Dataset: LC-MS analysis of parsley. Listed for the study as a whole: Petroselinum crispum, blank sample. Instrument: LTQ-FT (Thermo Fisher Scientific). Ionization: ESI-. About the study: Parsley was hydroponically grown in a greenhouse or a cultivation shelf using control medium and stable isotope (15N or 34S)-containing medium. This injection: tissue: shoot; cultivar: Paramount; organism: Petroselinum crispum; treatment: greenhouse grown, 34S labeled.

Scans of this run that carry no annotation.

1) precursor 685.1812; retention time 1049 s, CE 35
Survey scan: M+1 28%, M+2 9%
667.0615 999
625.2053 167
581.2001 155
538.9966 60
521.1463 180
437.1040 20
363.1287 53
345.0805 71
342.8444 56
341.3311 11
321.0472 34
303.1395 61
217.0720 25
199.1508 15

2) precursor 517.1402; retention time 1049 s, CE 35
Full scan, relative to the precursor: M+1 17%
471.3707 137
457.4943 424
454.2305 104
413.4814 146
383.0194 951
346.0364 93
345.1326 84
342.4081 75
340.8801 476
337.0959 93
305.1721 117
285.1832 153
235.0589 111
175.0423 999

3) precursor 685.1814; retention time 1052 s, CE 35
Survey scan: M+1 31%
667.1664 999
625.2527 95
581.1708 182
551.1493 15
539.0907 56
521.2015 234
479.0707 13
437.0847 20
363.0812 23
345.1290 73
342.9705 66
321.1254 57
303.1321 96
258.8445 10
217.0966 17

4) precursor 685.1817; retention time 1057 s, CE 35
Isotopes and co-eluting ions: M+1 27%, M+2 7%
667.1635 999
625.1105 174
581.1627 228
551.1623 12
539.0670 73
521.1895 251
437.1979 22
363.0149 19
345.0335 60
343.0742 17
321.1719 53
303.0981 58
216.9277 20

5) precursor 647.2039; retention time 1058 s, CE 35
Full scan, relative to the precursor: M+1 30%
629.1643 70
615.2770 839
605.2170 996
597.0468 37
587.2648 999
573.3372 91
555.3978 13
530.4217 34
529.3902 72
527.0396 75
523.1417 19
513.2735 32
512.4931 11
511.1771 24
493.4008 51
485.2188 16
455.2143 18
423.1030 28
415.1534 195
397.2242 188
379.2052 113
343.1335 18
328.8753 36
316.7543 35
304.9072 201
287.2001 44
265.1678 35
245.0354 17

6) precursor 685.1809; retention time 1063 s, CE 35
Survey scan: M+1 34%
668.2610 999
667.1748 386
644.5239 29
626.3653 148
625.2095 48
624.4915 40
582.3372 163
581.3113 171
540.2719 107
539.4086 30
522.1625 82
521.2679 149
514.3662 11
510.0024 13
364.1839 26
346.3255 57
345.2642 25
344.0161 64
343.1619 14
321.9086 50
320.9678 13
303.2370 36
217.0493 30

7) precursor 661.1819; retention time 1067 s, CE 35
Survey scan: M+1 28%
643.1339 188
629.2371 999
619.1777 98
617.1865 28
611.2167 18
601.2733 152
587.0526 10
585.2117 315
583.3340 11
569.3306 32
567.1824 137
553.3458 21
525.1878 36
513.2714 206
507.2585 13
495.3364 22
472.3829 17
471.2741 639
453.2109 53
435.3687 23
421.1149 10
411.0308 25
318.9940 15
299.0125 16
279.0432 10

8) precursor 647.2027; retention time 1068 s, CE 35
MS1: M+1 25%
628.9078 24
615.0898 397
605.2399 825
597.5047 29
587.1359 999
560.6745 12
555.0645 84
552.9930 10
548.8145 34
537.5056 17
529.1540 20
513.1105 48
511.2960 19
486.0836 15
457.5186 30
439.8328 15
415.2443 347
397.2218 157
382.4138 24
379.1486 72
323.3351 23
318.3393 12
305.0978 36
287.2149 22
283.2394 118
265.0723 174
244.8821 14

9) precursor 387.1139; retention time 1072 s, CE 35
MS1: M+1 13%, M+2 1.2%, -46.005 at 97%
341.1591 999

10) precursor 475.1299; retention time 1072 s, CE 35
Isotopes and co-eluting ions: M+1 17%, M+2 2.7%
457.0933 999
445.0398 142
431.1462 180
429.0825 140
413.0357 314
406.8952 67
385.2754 479
371.1025 253
351.2288 87
347.2241 56
343.0982 159
341.1279 468
333.2188 73
303.0388 375
299.1159 660
253.0116 134
196.8169 86
192.8194 80
132.8223 73

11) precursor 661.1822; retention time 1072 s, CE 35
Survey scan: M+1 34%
643.2072 389
629.3109 999
619.2374 122
611.4297 21
601.2905 240
585.2093 316
569.1662 13
567.2527 151
549.1891 15
534.9868 24
525.4697 12
513.1871 175
507.3153 25
495.1308 37
471.2676 705
462.9055 18
453.2637 102
435.2708 47
411.3020 58
403.2099 21
381.2354 23
305.1345 11
279.2844 15

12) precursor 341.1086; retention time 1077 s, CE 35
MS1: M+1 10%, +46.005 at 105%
323.0739 38
297.0654 16
295.1624 110
280.9575 28
179.0088 999
160.9749 221
148.9873 34
142.9781 239
130.9714 52
118.8734 214
112.9805 191
100.9848 70

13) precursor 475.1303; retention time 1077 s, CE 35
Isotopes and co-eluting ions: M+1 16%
457.5236 109
456.8308 999
451.4718 89
441.2824 134
431.0026 384
429.0870 249
413.0337 406
403.2861 184
385.2500 105
376.9378 109
371.1901 159
360.2145 97
354.8476 83
347.1995 131
341.1632 54
334.0856 238
329.0727 47
299.2462 177
295.3259 126
289.1918 69
237.1425 71
204.7864 62
177.2245 141
133.1316 76

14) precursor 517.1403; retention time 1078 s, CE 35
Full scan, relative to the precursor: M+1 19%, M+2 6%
499.3124 30
498.5645 28
486.8928 30
471.2430 23
457.3807 28
452.9755 31
413.3110 42
400.8918 32
394.4077 23
382.9644 105
343.0759 204
341.0062 99
325.0737 40
319.3385 57
306.8015 28
219.0791 53
175.0766 999

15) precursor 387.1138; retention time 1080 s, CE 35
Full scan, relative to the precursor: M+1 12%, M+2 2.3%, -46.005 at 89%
341.1423 999
175.0269 11

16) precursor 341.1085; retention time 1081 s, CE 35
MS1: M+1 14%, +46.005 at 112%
323.1607 23
295.2070 98
281.1560 38
179.0381 999
160.9981 232
149.0896 29
143.0064 201
130.9701 94
125.0564 29
119.0258 116
113.0587 178
101.0212 65

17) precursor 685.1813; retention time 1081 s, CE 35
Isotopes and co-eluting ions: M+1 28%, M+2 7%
667.2276 999
643.1729 10
625.3564 150
609.3218 11
581.2717 223
539.1594 90
521.2582 196
437.1538 27
363.1045 52
345.0339 63
343.1811 38
321.1134 50
303.2149 40
217.1265 12

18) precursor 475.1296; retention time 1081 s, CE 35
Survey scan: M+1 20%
456.7796 748
430.9784 100
413.0661 293
402.9952 213
397.4082 57
392.4492 78
385.1501 999
371.0213 243
368.9698 114
354.9565 105
346.2249 92
341.3030 439
337.3235 57
313.1698 68
301.0094 232
298.8688 564
280.9821 78
252.9821 100
205.2118 97
192.0201 68
173.0486 111
132.9926 159

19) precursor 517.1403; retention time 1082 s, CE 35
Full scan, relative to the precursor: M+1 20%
499.2549 77
473.3495 121
472.1346 46
471.2311 139
387.8367 46
381.0492 52
374.9712 56
373.3874 27
343.1774 69
341.1623 197
324.9724 32
318.9211 85
306.7653 24
264.9709 21
202.8553 24
175.0020 999

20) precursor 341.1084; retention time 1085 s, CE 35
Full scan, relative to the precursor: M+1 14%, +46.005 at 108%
321.9771 14
295.0868 88
280.9359 19
178.9921 999
160.9378 196
148.9665 40
143.0430 160
130.9460 67
124.9728 27
118.9326 186
113.0080 177
100.9162 44

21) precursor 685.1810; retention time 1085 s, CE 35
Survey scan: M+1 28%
667.1843 999
625.2308 142
581.2538 162
539.0289 78
537.2385 15
521.2509 207
509.1339 12
479.0869 12
437.1210 20
363.0860 60
345.0560 80
343.0553 33
321.1386 52
303.0381 44
217.2565 31

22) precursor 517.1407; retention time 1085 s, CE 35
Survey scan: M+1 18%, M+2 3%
499.1966 103
474.4969 92
457.1652 172
456.1807 83
444.8190 55
419.6881 172
419.0479 92
382.8969 97
380.9816 145
380.1934 27
363.0020 37
336.9732 52
305.0745 30
175.0806 999

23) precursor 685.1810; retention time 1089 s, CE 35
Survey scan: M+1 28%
667.1824 999
666.5522 37
643.2018 12
625.1366 166
581.2484 200
551.1176 10
539.0412 97
521.2108 268
509.0123 13
363.0911 45
345.1109 60
321.0712 41
303.1678 100
217.1721 21
199.0406 13

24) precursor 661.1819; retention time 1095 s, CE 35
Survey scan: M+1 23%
643.2930 219
629.8431 13
629.1767 999
619.3051 166
617.2170 13
611.3743 23
601.2609 165
585.9091 12
585.1625 425
583.3528 17
569.1959 15
567.2225 101
556.7780 10
549.2308 21
543.4186 34
535.2089 16
513.2291 273
507.3672 14
495.3243 39
471.1941 757
453.1000 133
434.9968 31
428.9547 14
411.1446 41
403.0143 17
335.2130 16
317.3038 21
305.0621 12

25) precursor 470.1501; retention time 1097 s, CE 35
452.3249 31
438.4243 15
433.8851 16
341.2037 999
334.1721 19
308.0862 15
307.1609 19
294.3318 18
178.8351 32
143.8596 15

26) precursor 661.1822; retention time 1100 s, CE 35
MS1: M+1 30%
643.1899 277
629.2397 999
619.2260 135
617.3871 15
615.1522 11
611.0930 21
601.2273 127
587.2083 16
585.2321 421
567.1519 97
553.4169 22
534.9749 19
525.0905 17
513.2465 178
495.1461 30
471.2936 785
463.1573 13
453.2638 107
435.1885 54
429.0615 22
422.1052 13
411.2090 46
381.2349 12
256.9784 13

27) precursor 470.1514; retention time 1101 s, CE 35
452.2177 47
434.4061 11
422.2921 19
407.9886 12
384.2604 24
379.9239 11
342.4214 21
341.1271 999
298.0697 12
289.7760 10
225.1776 34
175.0772 11

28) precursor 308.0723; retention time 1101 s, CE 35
290.0980 622
274.1494 10
272.1398 999
264.1519 18
253.9984 826
242.1262 21
233.1722 11
214.9468 20
210.2134 39
179.0923 188
171.1668 15
163.8802 12
162.0484 90
143.0342 61
128.0431 203

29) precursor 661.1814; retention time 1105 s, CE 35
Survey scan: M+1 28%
643.2328 276
629.2009 999
620.1198 11
619.2433 88
617.8190 16
616.8863 23
611.1736 40
601.1910 171
587.3545 24
585.2752 409
569.1415 20
567.2762 152
543.2443 21
535.2702 14
531.1717 13
525.3574 37
513.1755 179
507.2603 10
495.1995 60
471.3242 683
453.2357 96
435.2081 36
429.3350 34
411.2548 44
393.1598 14
381.2401 22
321.2380 12
317.0428 22
305.2366 17

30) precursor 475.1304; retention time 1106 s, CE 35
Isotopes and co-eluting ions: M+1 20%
457.2061 455
439.0550 779
431.4327 186
428.9787 745
403.2420 153
395.3252 136
385.2474 799
375.1024 218
342.8204 202
340.9613 535
308.1556 168
301.3131 596
299.1185 999
261.1795 284
255.1193 185
190.9528 454
133.1767 300

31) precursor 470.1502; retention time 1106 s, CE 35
425.9990 37
410.0963 49
409.0028 19
408.0620 14
380.2696 11
350.0815 25
347.1433 36
341.2077 999
333.9666 22
308.2787 24
263.1552 12
179.0210 13
172.0510 11

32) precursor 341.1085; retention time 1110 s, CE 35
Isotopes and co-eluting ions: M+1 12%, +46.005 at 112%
323.0012 22
296.2735 16
295.1058 128
281.0297 44
178.9406 999
160.9733 196
148.9570 33
142.9980 216
131.0529 146
125.0030 20
118.9709 175
115.1045 24
112.9677 164
100.9759 112

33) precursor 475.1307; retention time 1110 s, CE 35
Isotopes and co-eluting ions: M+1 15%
457.0475 999
456.0266 130
444.9963 176
438.7457 90
415.3024 74
413.0939 522
395.0436 244
385.4257 254
377.1559 125
371.2375 198
364.7216 193
360.0207 181
355.2682 364
347.0358 379
346.2816 93
344.9324 122
341.1180 302
329.8219 181
329.0772 144
313.3846 153
309.2945 119
306.3374 106
303.0085 238
299.0500 247
288.1577 135
281.0097 74
133.1441 66

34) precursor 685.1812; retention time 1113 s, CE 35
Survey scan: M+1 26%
667.1669 999
625.2320 143
581.1564 151
539.2587 43
521.1723 187
509.2565 17
437.3228 12
363.1202 55
345.0806 104
321.0297 49
303.1328 53
216.9885 12

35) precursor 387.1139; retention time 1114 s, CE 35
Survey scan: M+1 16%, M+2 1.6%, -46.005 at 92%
341.0698 999
175.1302 19

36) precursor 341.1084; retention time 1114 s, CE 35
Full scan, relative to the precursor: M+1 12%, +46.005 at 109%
323.1608 36
297.0494 40
295.1675 175
282.8309 14
280.9605 38
254.8590 15
221.1466 26
202.9987 12
179.0071 999
173.9600 10
160.9665 171
149.1907 41
142.9507 174
125.0626 23
118.9323 137
113.0023 197
100.9556 82

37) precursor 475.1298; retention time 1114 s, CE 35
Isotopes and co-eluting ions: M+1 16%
457.4743 431
456.8107 958
429.2942 277
415.0207 144
412.9865 353
385.1767 999
371.0047 297
346.3033 136
342.3914 84
340.9649 393
299.2091 292
255.1094 157
203.0711 126
133.0488 140

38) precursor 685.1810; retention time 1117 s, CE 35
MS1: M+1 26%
667.6904 19
667.0580 999
625.1392 176
581.2528 152
580.6305 14
538.9360 70
521.0682 293
509.2768 14
437.1263 18
363.2368 57
344.9702 57
321.0689 51
303.1290 76

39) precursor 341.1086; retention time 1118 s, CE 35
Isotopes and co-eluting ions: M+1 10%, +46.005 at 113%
323.1259 33
298.2725 14
297.1842 19
295.1754 179
281.2242 36
280.2296 10
268.1058 11
267.1819 12
213.2469 13
203.2115 10
178.9508 999
160.9682 172
143.0177 247
130.9309 138
128.9633 18
125.0477 19
118.9879 145
112.9709 157
101.0513 94
97.0507 18

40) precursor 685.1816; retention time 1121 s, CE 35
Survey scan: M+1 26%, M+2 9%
667.2124 999
643.0439 13
625.1107 245
581.0938 247
539.1282 72
521.1872 287
363.1147 26
345.1078 74
342.9054 10
320.9209 27
303.0748 74
217.0558 25
